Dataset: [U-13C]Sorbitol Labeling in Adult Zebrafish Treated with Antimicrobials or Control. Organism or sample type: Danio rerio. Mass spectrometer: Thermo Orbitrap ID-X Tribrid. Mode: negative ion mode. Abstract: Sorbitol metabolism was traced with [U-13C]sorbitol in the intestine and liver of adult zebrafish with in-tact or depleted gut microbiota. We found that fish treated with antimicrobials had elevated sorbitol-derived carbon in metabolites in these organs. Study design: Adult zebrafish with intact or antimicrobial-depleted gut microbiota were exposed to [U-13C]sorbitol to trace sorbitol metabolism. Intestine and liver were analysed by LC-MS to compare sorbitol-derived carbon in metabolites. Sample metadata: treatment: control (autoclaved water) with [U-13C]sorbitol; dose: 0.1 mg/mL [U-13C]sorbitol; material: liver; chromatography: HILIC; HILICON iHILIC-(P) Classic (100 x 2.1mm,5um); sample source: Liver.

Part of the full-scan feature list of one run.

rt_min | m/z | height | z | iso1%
10.48 | 87.009 | 4.5e3 | - | -
10.49 | 645.186 | 4.7e3 | - | -
10.49 | 539.138 | 4.0e3 | - | -
10.49 | 136.863 | 3.0e3 | - | -
10.50 | 68.996 | 3.7e4 | - | -
10.50 | 118.993 | 1.0e4 | - | -
10.50 | 167.997 | 7.5e3 | - | -
10.50 | 113.989 | 3.7e3 | - | -
10.50 | 76.970 | 2.8e3 | - | -
10.51 | 202.026 | 2.9e3 | - | -
10.52 | 135.045 | 3.0e3 | - | -
10.52 | 101.061 | 2.8e3 | - | -
10.53 | 103.040 | 3.5e4 | - | -
10.53 | 132.868 | 1.1e4 | - | -
10.53 | 112.999 | 8.0e3 | - | -
10.53 | 101.061 | 5.7e3 | - | -
10.54 | 141.020 | 2.3e4 | - | -
10.55 | 204.970 | 3.9e3 | - | -
10.55 | 122.024 | 2.6e3 | - | -
10.56 | 223.020 | 7.8e3 | - | -
10.56 | 248.974 | 4.7e3 | - | -
10.56 | 173.423 | 3.1e3 | - | -
10.56 | 246.981 | 3.1e3 | - | -
10.57 | 75.009 | 1.0e4 | - | -
10.58 | 78.959 | 2.0e4 | - | -
10.58 | 181.009 | 4.5e3 | - | -
10.58 | 110.025 | 2.7e3 | - | -
10.59 | 142.020 | 5.6e4 | - | -
10.59 | 111.020 | 2.7e3 | - | -
10.62 | 125.900 | 4.6e4 | - | -
10.63 | 112.052 | 5.5e3 | - | -
10.64 | 171.001 | 5.3e3 | - | -
10.64 | 136.863 | 3.4e3 | - | -
10.65 | 141.013 | 6.1e3 | - | -
10.66 | 118.993 | 9.2e3 | - | -
10.67 | 94.981 | 3.5e4 | - | -
10.67 | 274.991 | 3.3e3 | - | -
10.67 | 234.002 | 3.2e3 | - | -
10.67 | 145.014 | 2.6e3 | - | -
10.68 | 253.009 | 2.2e4 | 1 | 5
10.68 | 343.020 | 1.0e4 | 1 | 12
10.68 | 335.013 | 5.9e3 | - | -
10.68 | 356.995 | 4.5e3 | - | -
10.70 | 365.002 | 6.1e3 | - | -
10.70 | 255.984 | 3.9e3 | - | -
10.71 | 141.022 | 6.0e3 | - | -
10.73 | 270.103 | 3.3e3 | - | -
10.74 | 78.959 | 6.7e4 | - | -
10.74 | 201.027 | 4.0e3 | - | -
10.74 | 103.956 | 2.8e3 | - | -
10.76 | 120.038 | 1.7e4 | - | -
10.77 | 115.040 | 3.3e3 | - | -
10.78 | 73.030 | 7.2e4 | - | -
10.79 | 141.019 | 3.3e4 | - | -
10.79 | 146.968 | 3.4e3 | - | -
10.79 | 142.996 | 3.0e3 | - | -
10.79 | 156.998 | 2.6e3 | - | -
10.80 | 73.030 | 8.3e4 | - | -
10.80 | 134.894 | 3.7e3 | - | -
10.81 | 121.031 | 3.6e3 | - | -
10.82 | 119.037 | 1.3e4 | - | -
10.82 | 146.969 | 2.6e3 | - | -
10.83 | 118.993 | 1.1e4 | - | -
10.83 | 196.938 | 4.0e3 | - | -
10.84 | 547.121 | 6.3e3 | 1 | 22
10.85 | 151.043 | 3.1e3 | - | -
10.87 | 125.900 | 3.6e4 | - | -
10.87 | 121.031 | 5.3e3 | - | -
10.88 | 101.981 | 2.7e3 | - | -
10.90 | 99.008 | 1.3e4 | - | -
10.90 | 143.991 | 6.4e3 | - | -
10.90 | 141.013 | 5.9e3 | - | -
10.90 | 173.424 | 3.1e3 | - | -
10.90 | 101.061 | 3.1e3 | - | -
10.90 | 278.941 | 2.9e3 | - | -
10.91 | 120.038 | 2.0e4 | - | -
10.91 | 270.103 | 3.2e3 | - | -
10.92 | 73.030 | 8.7e4 | - | -
10.92 | 117.023 | 3.7e3 | - | -
10.92 | 115.041 | 2.6e3 | - | -
10.93 | 125.900 | 3.9e4 | - | -
10.93 | 99.009 | 6.0e3 | - | -
10.93 | 201.027 | 3.4e3 | - | -
10.93 | 143.071 | 3.1e3 | - | -
10.94 | 116.929 | 3.6e3 | - | -
10.95 | 147.946 | 1.2e4 | - | -
10.95 | 181.010 | 3.2e3 | - | -
10.96 | 222.015 | 4.5e3 | - | -
10.96 | 248.975 | 3.5e3 | - | -
10.97 | 99.006 | 2.4e4 | 1 | 3
10.97 | 87.045 | 2.8e3 | - | -
10.99 | 229.012 | 8.1e4 | - | -
11.00 | 114.936 | 2.5e4 | - | -
11.00 | 121.031 | 3.9e3 | - | -
11.01 | 101.025 | 5.6e3 | - | -
11.01 | 87.009 | 3.8e3 | - | -
11.02 | 131.035 | 3.4e4 | 1 | 3
11.02 | 168.991 | 1.8e4 | - | -
11.02 | 88.041 | 3.7e3 | - | -
11.02 | 174.961 | 2.8e3 | - | -
11.03 | 665.215 | 4.1e3 | 1 | 35
11.03 | 243.011 | 3.5e3 | 1 | 23
11.04 | 174.040 | 4.9e3 | - | -
11.04 | 174.042 | 2.6e3 | - | -
11.05 | 140.917 | 1.0e4 | - | -
11.05 | 222.044 | 4.0e3 | - | -
11.06 | 141.020 | 1.8e4 | - | -
11.06 | 159.965 | 6.1e3 | - | -
11.06 | 222.046 | 2.9e3 | - | -
11.07 | 116.072 | 4.6e3 | - | -
11.08 | 347.052 | 3.7e3 | - | -
11.08 | 122.907 | 3.3e3 | - | -
11.10 | 178.973 | 6.9e4 | - | -
11.10 | 272.936 | 2.6e3 | - | -
11.11 | 347.027 | 5.0e3 | - | -
11.11 | 131.036 | 2.9e3 | - | -
11.12 | 80.964 | 2.6e3 | - | -
11.13 | 176.936 | 6.8e4 | - | -
11.13 | 292.924 | 3.1e4 | - | -
11.13 | 390.901 | 4.3e3 | - | -
11.13 | 140.919 | 3.6e3 | - | -
11.13 | 127.898 | 3.1e3 | - | -
11.13 | 147.031 | 2.9e3 | - | -
11.14 | 445.017 | 3.7e4 | 1 | 10
11.14 | 369.022 | 9.3e3 | 1 | 12
11.14 | 216.930 | 5.2e3 | - | -
11.15 | 174.947 | 1.1e4 | - | -
11.15 | 216.928 | 8.8e3 | - | -
11.15 | 542.994 | 3.9e3 | - | -
11.15 | 80.963 | 2.9e3 | - | -
11.16 | 272.933 | 4.2e3 | - | -
11.16 | 174.959 | 3.3e3 | - | -
11.17 | 156.992 | 9.2e3 | - | -
11.17 | 347.029 | 5.5e3 | - | -
11.18 | 466.999 | 5.0e3 | - | -
11.18 | 157.124 | 3.7e3 | - | -
11.18 | 198.918 | 3.2e3 | - | -
11.19 | 125.900 | 2.7e4 | - | -
11.19 | 412.883 | 3.8e3 | - | -
11.20 | 314.905 | 4.9e3 | - | -
11.20 | 156.947 | 3.7e3 | - | -
11.23 | 141.013 | 3.9e3 | - | -
11.23 | 336.888 | 3.4e3 | - | -
11.23 | 216.930 | 3.4e3 | - | -
11.24 | 176.937 | 4.8e3 | - | -
11.24 | 88.041 | 3.9e3 | - | -
11.25 | 201.027 | 3.0e3 | - | -
11.25 | 143.036 | 2.7e3 | - | -
11.26 | 141.020 | 1.7e4 | - | -
11.27 | 223.022 | 3.1e3 | - | -
11.28 | 75.009 | 3.7e3 | - | -
11.29 | 243.011 | 3.8e3 | - | -
11.31 | 260.975 | 4.2e3 | - | -
11.32 | 134.047 | 3.4e3 | - | -
11.32 | 356.104 | 2.6e3 | - | -
11.33 | 125.900 | 3.7e4 | - | -
11.34 | 333.059 | 4.0e3 | - | -
11.35 | 725.236 | 3.5e3 | 1 | 32
11.36 | 181.947 | 2.9e3 | - | -
11.38 | 298.931 | 2.8e3 | - | -
11.39 | 194.947 | 2.7e3 | - | -
11.40 | 174.985 | 3.2e3 | - | -
11.40 | 154.062 | 2.8e3 | - | -
11.40 | 141.011 | 2.6e3 | - | -
11.41 | 229.012 | 2.0e4 | 1 | 6
11.43 | 174.961 | 2.6e3 | - | -
11.44 | 151.043 | 3.3e3 | - | -
11.45 | 125.900 | 3.3e4 | 1 | 2
11.45 | 141.023 | 3.9e3 | - | -
11.46 | 134.866 | 4.6e3 | - | -
11.46 | 282.957 | 4.5e3 | - | -
11.51 | 76.970 | 3.9e3 | - | -
11.51 | 110.025 | 2.8e3 | - | -
11.54 | 121.032 | 2.8e3 | - | -
11.55 | 120.038 | 2.1e4 | 1 | 10
11.55 | 558.065 | 1.1e4 | 1 | 17
11.57 | 125.900 | 3.8e4 | - | -
11.57 | 146.024 | 4.8e3 | - | -
11.57 | 243.011 | 4.0e3 | - | -
11.57 | 116.972 | 2.7e3 | - | -
11.58 | 103.040 | 3.0e4 | - | -
11.58 | 121.031 | 4.8e3 | - | -
11.58 | 75.009 | 4.1e3 | - | -
11.59 | 322.044 | 1.2e4 | 1 | 7
11.59 | 192.018 | 5.1e3 | - | -
11.59 | 173.423 | 3.0e3 | - | -
11.59 | 87.009 | 2.7e3 | - | -
11.60 | 125.900 | 5.4e4 | - | -
11.61 | 147.030 | 3.2e4 | 1 | 4
11.61 | 141.013 | 6.0e3 | - | -
11.61 | 181.010 | 2.9e3 | - | -
11.62 | 232.010 | 7.5e3 | - | -
11.63 | 221.060 | 1.7e4 | 1 | 8
11.65 | 114.936 | 3.9e4 | - | -
11.65 | 141.019 | 2.0e4 | - | -
11.65 | 157.087 | 3.6e3 | - | -
11.65 | 156.998 | 2.9e3 | - | -
11.65 | 116.929 | 2.8e3 | - | -
11.66 | 82.041 | 2.6e3 | - | -
11.68 | 101.061 | 3.3e3 | - | -
